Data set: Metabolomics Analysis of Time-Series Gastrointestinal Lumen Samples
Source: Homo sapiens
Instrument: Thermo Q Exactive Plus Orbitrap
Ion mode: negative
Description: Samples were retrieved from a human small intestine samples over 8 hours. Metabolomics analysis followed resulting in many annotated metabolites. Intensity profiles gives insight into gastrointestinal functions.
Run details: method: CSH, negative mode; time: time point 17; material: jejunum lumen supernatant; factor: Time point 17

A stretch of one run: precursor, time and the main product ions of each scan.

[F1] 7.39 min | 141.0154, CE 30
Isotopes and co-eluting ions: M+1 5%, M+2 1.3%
<mz_values>71.816 93.358</mz_values>
<intensity_values>1.000 0.922</intensity_values>

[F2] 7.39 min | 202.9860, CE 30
<mz_values>132.980 160.975 161.200 174.991 202.986</mz_values>
<intensity_values>0.086 0.453 0.047 1.000 0.491</intensity_values>

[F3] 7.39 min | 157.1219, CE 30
<mz_values>75.007 93.052 98.937 113.095 113.925 157.122</mz_values>
<intensity_values>0.106 0.032 0.143 0.045 0.747 1.000</intensity_values>

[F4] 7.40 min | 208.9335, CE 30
<mz_values>76.057 88.074 101.905 127.000 141.016 166.983 172.957 191.055</mz_values>
<intensity_values>0.076 0.078 0.076 1.000 0.192 0.102 0.142 0.111</intensity_values>

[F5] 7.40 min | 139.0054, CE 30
<mz_values>78.151 78.835 96.959 102.112 139.005</mz_values>
<intensity_values>0.046 0.046 1.000 0.041 0.287</intensity_values>

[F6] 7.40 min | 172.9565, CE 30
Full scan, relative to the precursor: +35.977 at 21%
<mz_values>154.946 172.956</mz_values>
<intensity_values>1.000 0.185</intensity_values>

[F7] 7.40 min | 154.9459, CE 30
<mz_values>72.991 154.946</mz_values>
<intensity_values>0.069 1.000</intensity_values>

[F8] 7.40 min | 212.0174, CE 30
<mz_values>92.049 134.026 136.042 141.000 146.096 148.112 156.011</mz_values>
<intensity_values>0.317 0.049 0.257 0.347 0.484 1.000 0.229</intensity_values>

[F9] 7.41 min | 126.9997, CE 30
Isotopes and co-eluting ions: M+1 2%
<mz_values>72.788 79.370 111.601</mz_values>
<intensity_values>0.979 0.827 1.000</intensity_values>

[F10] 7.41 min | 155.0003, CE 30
<mz_values>72.992 75.300 141.418</mz_values>
<intensity_values>1.000 0.207 0.200</intensity_values>

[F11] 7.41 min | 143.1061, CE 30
<mz_values>143.024 143.107</mz_values>
<intensity_values>1.000 0.542</intensity_values>

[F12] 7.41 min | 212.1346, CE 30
<mz_values>92.049 134.026 136.042 141.000 146.096 148.112 156.011</mz_values>
<intensity_values>0.282 0.043 0.232 0.315 0.439 1.000 0.221</intensity_values>
